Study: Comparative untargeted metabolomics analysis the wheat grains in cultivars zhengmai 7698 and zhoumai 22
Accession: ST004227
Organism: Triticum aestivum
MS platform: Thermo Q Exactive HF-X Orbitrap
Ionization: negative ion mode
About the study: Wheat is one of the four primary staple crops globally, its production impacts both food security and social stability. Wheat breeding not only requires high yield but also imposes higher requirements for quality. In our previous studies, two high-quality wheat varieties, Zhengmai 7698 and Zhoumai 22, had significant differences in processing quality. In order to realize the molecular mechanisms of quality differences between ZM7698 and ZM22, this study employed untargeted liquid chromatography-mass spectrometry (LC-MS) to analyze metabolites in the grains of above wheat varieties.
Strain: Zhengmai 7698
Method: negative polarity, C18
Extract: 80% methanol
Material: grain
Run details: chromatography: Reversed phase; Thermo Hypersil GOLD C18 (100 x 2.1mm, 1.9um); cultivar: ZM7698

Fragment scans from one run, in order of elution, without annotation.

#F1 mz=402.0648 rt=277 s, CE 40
Product m/z | norm. int.
150.042 | 1652
214.132 | 10000
266.094 | 2258
300.973 | 1536
301.012 | 1226
334.083 | 957

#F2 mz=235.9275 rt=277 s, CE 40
Product m/z | norm. int.
103.920 | 4417
104.921 | 4138
104.996 | 3564
132.991 | 8257
151.041 | 10000
152.998 | 5542
173.004 | 3779
192.804 | 3606
192.945 | 4126

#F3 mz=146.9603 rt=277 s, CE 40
Product m/z | norm. int.
50.026 | 5908
61.206 | 6270
62.364 | 10000
75.965 | 7188
83.990 | 7319
89.426 | 6553
114.832 | 6934

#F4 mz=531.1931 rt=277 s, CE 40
Product m/z | norm. int.
59.013 | 3291
71.013 | 5044
89.024 | 4849
101.024 | 4338
138.831 | 4160
300.972 | 5903
301.005 | 4941
485.094 | 3154
531.201 | 10000

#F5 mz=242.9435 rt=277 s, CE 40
Product m/z | norm. int.
87.008 | 1042
118.965 | 1490
146.960 | 7539
174.955 | 10000
213.994 | 2460

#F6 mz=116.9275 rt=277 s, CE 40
Product m/z | norm. int.
55.959 | 2490
62.476 | 6279
63.145 | 2842
91.154 | 2430
99.925 | 3696
113.668 | 2588
116.929 | 10000

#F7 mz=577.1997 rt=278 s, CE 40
Product m/z | norm. int.
99.888 | 1631
300.961 | 1875
301.001 | 10000
371.895 | 1613
528.111 | 1486
531.198 | 4204

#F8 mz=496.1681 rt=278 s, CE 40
Product m/z | norm. int.
92.090 | 4756
300.975 | 10000
301.011 | 8970
383.125 | 8066
422.763 | 5186
442.912 | 4961

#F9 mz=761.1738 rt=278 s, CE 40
Product m/z | norm. int.
126.147 | 906
152.958 | 975
170.812 | 878
182.085 | 846
195.118 | 950
195.857 | 963
214.048 | 5146
214.074 | 10000
280.210 | 876
301.004 | 3628
514.577 | 1065
557.715 | 908

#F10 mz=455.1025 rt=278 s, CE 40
Product m/z | norm. int.
63.074 | 2649
112.986 | 8540
171.011 | 3186
173.215 | 3223
213.994 | 2428
214.047 | 10000
214.060 | 2681
214.087 | 5562
300.981 | 4114
323.061 | 2571

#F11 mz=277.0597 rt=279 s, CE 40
Product m/z | norm. int.
112.020 | 10000
145.102 | 9840
177.228 | 9713

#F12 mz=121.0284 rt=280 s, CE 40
Product m/z | norm. int.
62.371 | 726
69.867 | 450
81.398 | 417
121.028 | 10000

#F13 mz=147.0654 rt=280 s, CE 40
Product m/z | norm. int.
61.511 | 8374
66.829 | 7319
71.621 | 7520
72.632 | 7764
83.704 | 7769
95.344 | 7642
108.874 | 8965
113.884 | 8232
140.848 | 10000

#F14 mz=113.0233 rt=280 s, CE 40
Product m/z | norm. int.
52.649 | 7783
54.903 | 7827
62.063 | 7368
62.388 | 8540
72.341 | 7388
78.858 | 10000

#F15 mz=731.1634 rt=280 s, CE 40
Product m/z | norm. int.
92.925 | 1257
168.826 | 1342
300.988 | 10000
709.764 | 2113

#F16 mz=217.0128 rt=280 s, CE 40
Product m/z | norm. int.
87.008 | 9942
99.045 | 6745
113.004 | 8738
120.954 | 7446
128.996 | 5974
133.010 | 6440
144.030 | 6044
145.034 | 5132
146.069 | 5668
146.082 | 10000
146.961 | 8020
148.950 | 7496
152.998 | 9299
168.993 | 6465
217.014 | 7450

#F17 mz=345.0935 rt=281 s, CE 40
Product m/z | norm. int.
96.960 | 2815
111.020 | 4751
117.882 | 1481
131.953 | 1440
151.052 | 1461
213.051 | 10000
252.042 | 1449
279.918 | 1665
300.965 | 4797
301.010 | 7334
345.098 | 6123

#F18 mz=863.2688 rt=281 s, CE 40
Product m/z | norm. int.
210.799 | 3887
213.183 | 3970
243.835 | 3496
300.978 | 10000
301.038 | 4973
438.035 | 3923
709.762 | 4214

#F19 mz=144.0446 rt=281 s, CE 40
Product m/z | norm. int.
53.338 | 3279
56.584 | 2869
58.036 | 2605
62.469 | 4619
62.472 | 4016
96.214 | 4246
104.159 | 2917
113.423 | 3655
144.046 | 10000

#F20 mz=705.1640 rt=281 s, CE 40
Product m/z | norm. int.
78.958 | 3015
296.317 | 1218
300.988 | 10000
493.882 | 1390
652.034 | 1453

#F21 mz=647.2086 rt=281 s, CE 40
Product m/z | norm. int.
96.887 | 1401
101.054 | 1472
153.017 | 2162
243.050 | 3364
243.099 | 2018
249.717 | 1624
253.017 | 1665
301.001 | 10000
469.321 | 2037
613.853 | 2013

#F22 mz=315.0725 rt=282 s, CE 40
Product m/z | norm. int.
78.968 | 821
108.021 | 5532
109.029 | 3438
116.052 | 840
120.852 | 676
122.864 | 848
152.011 | 5283
153.018 | 3762
190.934 | 776
214.853 | 9204
300.996 | 3123
315.073 | 10000

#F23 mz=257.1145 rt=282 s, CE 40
Product m/z | norm. int.
89.024 | 468
122.970 | 1710
124.040 | 1920
125.026 | 576
125.036 | 1674
128.035 | 954
138.964 | 3381
154.960 | 1093
164.943 | 488
166.959 | 3035
167.047 | 1888
182.954 | 4463
193.010 | 584
210.949 | 10000
214.075 | 1853
215.267 | 4861
228.960 | 3906
257.117 | 3235

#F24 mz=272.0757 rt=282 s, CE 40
Product m/z | norm. int.
88.040 | 1344
132.067 | 2015
204.088 | 3206
214.114 | 10000
226.005 | 1370

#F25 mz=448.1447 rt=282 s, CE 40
Product m/z | norm. int.
122.025 | 5269
202.816 | 2377
300.987 | 10000
380.160 | 5093
415.873 | 2152

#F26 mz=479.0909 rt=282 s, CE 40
Product m/z | norm. int.
113.029 | 2292
148.817 | 2365
189.005 | 2583
195.967 | 2389
300.967 | 5815
301.010 | 10000
330.057 | 2959
369.146 | 2935
423.944 | 3101

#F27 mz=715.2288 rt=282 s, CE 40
Product m/z | norm. int.
62.969 | 1418
102.895 | 1364
113.940 | 1355
215.899 | 10000
215.926 | 3782
253.805 | 1556
300.996 | 2532
304.143 | 1415

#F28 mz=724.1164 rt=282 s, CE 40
Product m/z | norm. int.
62.394 | 2433
65.480 | 1119
66.485 | 1202
69.590 | 1163
125.761 | 1274
142.224 | 1259
166.659 | 1281
215.474 | 10000
215.500 | 4717
231.785 | 1277
300.985 | 3718
471.196 | 1498

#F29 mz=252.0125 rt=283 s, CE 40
Product m/z | norm. int.
76.938 | 1675
87.906 | 1844
96.959 | 10000
153.020 | 3320
159.976 | 4517
168.043 | 2864
217.058 | 3188
217.101 | 3999
241.004 | 5845

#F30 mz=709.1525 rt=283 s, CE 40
Product m/z | norm. int.
55.074 | 2333
119.119 | 2177
217.873 | 10000
217.899 | 6050
220.019 | 2308
236.076 | 2649
300.999 | 3635
324.258 | 2834
556.868 | 2365
636.558 | 2352

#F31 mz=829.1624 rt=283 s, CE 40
Product m/z | norm. int.
85.008 | 2190
116.096 | 2365
300.970 | 10000
301.014 | 7495
388.187 | 2527
676.749 | 2849
709.381 | 5098

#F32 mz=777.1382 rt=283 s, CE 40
Product m/z | norm. int.
82.054 | 2698
242.257 | 2932
280.180 | 2727
300.983 | 10000
497.788 | 3022
639.312 | 3879

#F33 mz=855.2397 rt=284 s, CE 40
Product m/z | norm. int.
213.930 | 10000
300.998 | 2932
497.657 | 635
542.342 | 627
820.924 | 656

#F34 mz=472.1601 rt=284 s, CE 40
Product m/z | norm. int.
93.070 | 951
128.036 | 2142
300.111 | 1825
301.006 | 6265
392.485 | 1046
404.162 | 1942
472.156 | 10000

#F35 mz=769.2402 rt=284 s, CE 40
Product m/z | norm. int.
124.866 | 1967
269.016 | 1993
300.965 | 3916
301.008 | 10000
477.155 | 2402
522.384 | 2026
710.203 | 4697

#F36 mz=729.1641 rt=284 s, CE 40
Product m/z | norm. int.
60.021 | 1871
78.058 | 1995
84.055 | 1752
87.034 | 1823
100.058 | 1946
123.871 | 1757
272.768 | 2350
300.963 | 4285
301.005 | 10000
377.798 | 2267
384.670 | 1912
673.818 | 2018
710.271 | 4756

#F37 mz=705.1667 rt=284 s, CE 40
Product m/z | norm. int.
61.082 | 1544
78.958 | 3835
135.041 | 1459
300.982 | 10000
652.230 | 1511

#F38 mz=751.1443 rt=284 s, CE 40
Product m/z | norm. int.
62.414 | 2754
120.039 | 1411
191.878 | 1270
194.330 | 1119
214.389 | 7871
214.415 | 10000
300.992 | 5469
307.498 | 1235

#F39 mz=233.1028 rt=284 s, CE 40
Product m/z | norm. int.
73.029 | 1364
85.029 | 1230
136.932 | 2744
148.984 | 1216
164.929 | 3733
165.065 | 1426
192.993 | 2456
212.999 | 1356
214.916 | 2559
215.095 | 1400
233.105 | 10000

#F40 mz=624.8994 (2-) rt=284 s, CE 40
Product m/z | norm. int.
87.007 | 667
89.023 | 5854
97.028 | 739
101.023 | 6867
113.023 | 3453
119.034 | 3661
125.023 | 5563
131.034 | 1502
139.039 | 345
143.034 | 1307
161.045 | 3368
179.055 | 10000
221.066 | 3742
245.068 | 323
300.988 | 1695
311.102 | 317
323.096 | 555
341.110 | 613
383.117 | 1518
407.120 | 492
425.132 | 850
485.151 | 2512
709.769 | 395
709.892 | 392
